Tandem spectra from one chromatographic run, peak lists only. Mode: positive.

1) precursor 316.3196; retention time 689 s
102.1206 30
106.0880 100
146.1447 8
158.1599 5
215.1629 6
216.2701 5
228.2096 5
271.1219 9
284.2094 4

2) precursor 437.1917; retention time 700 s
303.2094 100
377.2793 4
405.2293 8
407.2347 6
419.3073 12

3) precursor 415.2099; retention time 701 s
119.1134 100
133.0627 12
247.2210 7
277.1620 8
295.1635 30
321.3997 8
322.3633 12
339.3884 27
340.3663 37
397.3876 13

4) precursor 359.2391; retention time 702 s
185.0905 23
285.2110 6
299.0594 100
303.2916 8
313.1753 17
315.2588 10
317.0771 4
327.2474 36
331.1600 5
341.3448 48

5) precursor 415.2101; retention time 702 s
119.1095 100
133.1128 12
247.1277 8
277.1847 9
295.2377 36
321.3752 10
322.3672 14
339.4212 26
340.3811 39
397.4144 17

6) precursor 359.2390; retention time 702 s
167.1247 8
185.1255 31
299.1246 100
303.3467 19
312.2966 7
313.3199 23
314.3724 8
315.2844 19
327.3393 47
329.3687 7

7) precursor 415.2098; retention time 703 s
119.1059 100
133.0614 12
295.1795 32
321.3202 12
322.3280 14
339.3326 37
340.3280 41
359.1725 8
396.4241 14
397.3387 18

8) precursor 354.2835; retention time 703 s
103.1110 100
175.1061 80
337.3252 18

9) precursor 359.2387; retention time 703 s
185.1297 29
299.0863 100
303.3523 12
313.2483 10
315.3763 18
327.3167 31
328.2473 7
331.2963 6
341.3732 46
342.1818 6

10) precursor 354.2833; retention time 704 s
103.0918 100
175.0906 82
337.3090 19

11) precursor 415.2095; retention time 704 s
119.1557 100
133.0796 13
277.1844 10
295.1893 32
302.2443 9
321.3763 11
339.3806 41
340.3611 50
396.4886 15
397.3862 24

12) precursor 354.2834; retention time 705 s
103.0752 100
175.0650 79
336.4043 5
337.2901 20

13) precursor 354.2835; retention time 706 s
175.1334 100
337.3282 23

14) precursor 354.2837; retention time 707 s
103.0651 100
175.1019 79
337.3313 20

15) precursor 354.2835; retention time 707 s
103.0851 100
175.0939 81
337.3258 18

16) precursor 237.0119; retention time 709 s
177.1121 9
179.0923 11
180.1363 12
193.0349 100
204.9774 69
207.0590 93
208.1161 8
209.0510 78
219.2016 11
223.0351 10

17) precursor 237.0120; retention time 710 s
177.1423 6
178.9719 14
180.0774 11
192.9846 100
204.9377 70
207.0228 84
208.0445 7
209.0042 75
219.1176 9
222.8712 10

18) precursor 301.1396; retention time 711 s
171.1459 15
241.2041 10
245.1218 100
255.1977 24
256.2842 8
257.1791 15
269.1442 28
272.2538 8
273.2204 8
283.2791 57

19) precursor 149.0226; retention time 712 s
105.1399 7
107.0612 19
116.9956 100
118.9278 28
121.0698 100
122.0465 7
131.1093 10

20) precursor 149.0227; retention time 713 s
93.0925 10
117.0356 85
119.0381 25
121.1241 100
122.1243 8
131.1657 10

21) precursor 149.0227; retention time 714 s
85.0810 5
107.0556 21
117.0554 100
119.0617 29
121.0697 76
131.1302 12
135.0306 5

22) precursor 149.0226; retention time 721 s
85.0855 4
117.0070 100
118.9655 28
121.0554 53
131.1698 7
145.0431 5

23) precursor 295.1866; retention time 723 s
183.0697 81
219.0124 6
232.8831 100
245.2852 6
249.3108 6
251.0837 10
263.2019 20
264.2930 6
265.0985 14
277.2787 86

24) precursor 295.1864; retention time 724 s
183.0214 100
218.9924 4
221.2247 4
232.8473 68
235.1636 5
251.1508 9
259.2479 7
264.8842 12
267.2514 5
277.2720 59

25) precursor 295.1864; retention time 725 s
183.0741 100
232.9359 44
234.0132 6
263.2150 12
265.2034 10
267.2693 5
277.2984 52

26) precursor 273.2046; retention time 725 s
129.1031 6
143.1128 71
161.0937 100
241.1564 16

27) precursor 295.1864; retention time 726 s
183.0294 100
219.1035 5
223.0316 6
232.8732 52
251.0689 7
259.2342 5
263.2335 11
264.2518 6
265.1559 12
277.2465 49

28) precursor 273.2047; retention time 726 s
129.0632 7
143.0782 74
161.0632 100
241.1430 16

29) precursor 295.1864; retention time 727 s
183.0594 100
232.9093 68
251.0941 8
259.1555 5
263.0977 15
264.2413 4
265.1938 11
277.3008 39

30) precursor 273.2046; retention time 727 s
129.1124 6
143.0591 66
161.0813 100
241.1974 15

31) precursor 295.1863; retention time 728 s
183.0482 100
232.8838 52
237.2736 7
249.2617 4
251.0930 9
263.3104 10
264.1798 6
265.1872 7
267.2426 5
277.2767 33

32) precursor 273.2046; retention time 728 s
129.1248 6
143.0113 77
161.0252 100
241.1479 16

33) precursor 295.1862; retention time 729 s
183.0273 100
219.0489 4
232.8672 80
250.2566 5
250.9620 8
263.2155 10
265.0983 13
266.2128 6
267.1773 6
277.3098 25

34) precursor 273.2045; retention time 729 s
111.1350 4
129.1046 7
143.0826 73
161.0674 100
241.1743 18

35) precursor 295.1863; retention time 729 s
183.0624 100
232.9471 56
251.0617 6
263.2044 18
264.3234 6
265.1948 9
277.2932 34

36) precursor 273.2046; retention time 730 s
129.0724 7
143.0758 74
161.0641 100
241.1829 15

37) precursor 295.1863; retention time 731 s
183.0182 100
232.8638 98
234.0019 8
251.0981 7
252.1497 6
262.2224 5
263.2957 14
265.0930 6
277.2104 28

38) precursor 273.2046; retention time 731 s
111.0871 5
129.0711 8
143.0828 79
161.0504 100
241.2562 17

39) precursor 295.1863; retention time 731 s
183.0601 100
232.8780 74
233.9633 6
238.0970 6
250.3047 6
251.0332 7
263.1367 16
264.1584 6
265.1877 17
277.2794 29

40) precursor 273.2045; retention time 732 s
129.1066 5
143.0873 70
161.0719 100
241.1579 16

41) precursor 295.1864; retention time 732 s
183.1370 91
223.0827 6
232.8606 100
249.2433 6
251.2757 6
252.2679 5
263.3065 15
264.2353 8
265.1043 7
277.2993 30

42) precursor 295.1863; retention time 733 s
183.0819 86
232.9749 100
234.1096 7
251.0820 11
263.1789 11
264.2451 6
265.1267 14
267.2624 10
277.3023 23
286.6974 6

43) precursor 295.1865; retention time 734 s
183.0675 100
199.1542 6
218.9922 6
232.8956 91
233.9485 6
249.1624 6
263.2576 19
264.2487 7
265.1150 15
277.2687 27

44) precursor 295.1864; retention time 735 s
183.1050 95
218.9039 7
232.9323 100
234.0033 4
259.2892 5
263.3166 17
265.0842 13
267.2718 6
277.2978 25

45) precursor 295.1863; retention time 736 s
183.0280 66
218.7846 5
222.9930 5
232.8998 100
251.1583 10
263.1704 16
265.1393 12

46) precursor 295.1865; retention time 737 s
183.0791 65
223.0509 5
232.9347 100
233.9987 6
251.0531 8
252.1982 4
263.0854 18
264.3206 9
265.0770 13
267.1898 4

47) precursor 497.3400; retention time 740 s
478.3110 37
479.1474 100

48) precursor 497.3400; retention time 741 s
185.1144 8
479.3740 100

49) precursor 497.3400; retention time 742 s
184.0793 100
185.0399 9
479.3865 90

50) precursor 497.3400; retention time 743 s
185.0962 10
479.3834 100

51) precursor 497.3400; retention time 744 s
478.6765 100
479.5302 61

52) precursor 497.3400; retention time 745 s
185.1514 4
478.6977 100
479.5848 65

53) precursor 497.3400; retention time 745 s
478.6790 100
479.4361 41

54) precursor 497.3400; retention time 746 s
478.6660 100
479.5830 54

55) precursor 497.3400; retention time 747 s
478.6702 100
479.5233 60

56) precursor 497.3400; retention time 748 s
185.1335 4
478.6930 100

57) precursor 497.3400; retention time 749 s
185.0719 7
479.4102 100

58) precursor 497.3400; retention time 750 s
185.1188 6
479.4977 100

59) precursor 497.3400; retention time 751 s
478.6809 100

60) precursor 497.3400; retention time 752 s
478.6865 100
479.5836 64

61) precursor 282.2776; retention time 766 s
135.1792 9
142.1750 5
149.1463 12
151.1909 5
163.1827 10
177.2028 9
184.2245 5
191.1892 6
198.1992 6
247.3124 100

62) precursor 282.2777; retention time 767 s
123.1563 40
135.1605 68
149.1156 100
151.1903 39
163.2021 73
165.1952 35
177.1844 56
184.2112 47
191.2150 49
212.2335 38

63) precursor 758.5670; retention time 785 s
478.3486 37
479.3356 11
496.3253 100
497.3271 31
502.3354 74
503.3179 23
520.2962 18
521.2832 7
575.5000 25
576.4781 11

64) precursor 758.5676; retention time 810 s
478.3317 47
479.3107 12
496.3314 100
497.3286 33
502.3048 82
503.3036 28
520.2999 18
521.2706 11
575.4908 27
576.4903 13

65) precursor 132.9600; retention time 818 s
87.0872 7
88.0833 7
88.9710 78
101.0063 100
105.0960 11

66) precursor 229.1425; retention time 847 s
111.1095 7
129.1020 40
147.0925 49
187.2176 6
193.1340 12
197.0282 8
199.0213 10
211.1369 100

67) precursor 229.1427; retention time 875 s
111.1135 8
129.1037 38
141.1834 5
147.0846 46
184.9668 4
193.1282 12
196.9908 11
199.0594 7
211.1583 100

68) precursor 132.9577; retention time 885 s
89.0433 100
101.0703 87

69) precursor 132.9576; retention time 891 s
87.0569 10
88.9755 100
101.0705 84
105.0804 10

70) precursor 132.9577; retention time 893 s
87.1233 9
88.0872 6
89.0211 100
101.0835 80
105.0007 11

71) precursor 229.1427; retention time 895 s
83.1032 4
129.1034 38
147.0873 47
193.1166 13
197.0085 8
199.0236 8
211.1810 100

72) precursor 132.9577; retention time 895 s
87.0145 11
88.0043 5
88.9889 100
101.0279 82
105.0907 8

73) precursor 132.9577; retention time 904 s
87.0350 11
88.9532 100
101.0087 72
105.0591 9

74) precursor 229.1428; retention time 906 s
111.0974 8
129.1011 35
147.0729 45
193.1134 10
197.0375 10
199.1173 5
211.1093 100

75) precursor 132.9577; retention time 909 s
87.0958 11
88.0649 4
88.9974 100
101.0422 69
105.0945 6

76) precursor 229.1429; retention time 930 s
111.1168 7
129.1007 39
141.0949 5
147.0760 44
193.1525 12
197.0010 7
199.0630 6
211.1829 100

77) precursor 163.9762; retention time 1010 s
117.9591 18
131.9298 100
133.9575 49

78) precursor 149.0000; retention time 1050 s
107.1222 10
117.0304 30
121.0191 100
131.1527 4

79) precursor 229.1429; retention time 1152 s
111.0650 8
129.1017 39
141.1273 5
147.0570 51
193.0878 12
197.0099 6
211.1232 100

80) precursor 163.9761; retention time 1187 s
117.9904 21
131.9264 100
133.9625 52
135.0710 5

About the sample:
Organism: Homo sapiens
MS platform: LTQ Orbitrap Velos (Thermo Scientific)
Material: maternal plasma
Study: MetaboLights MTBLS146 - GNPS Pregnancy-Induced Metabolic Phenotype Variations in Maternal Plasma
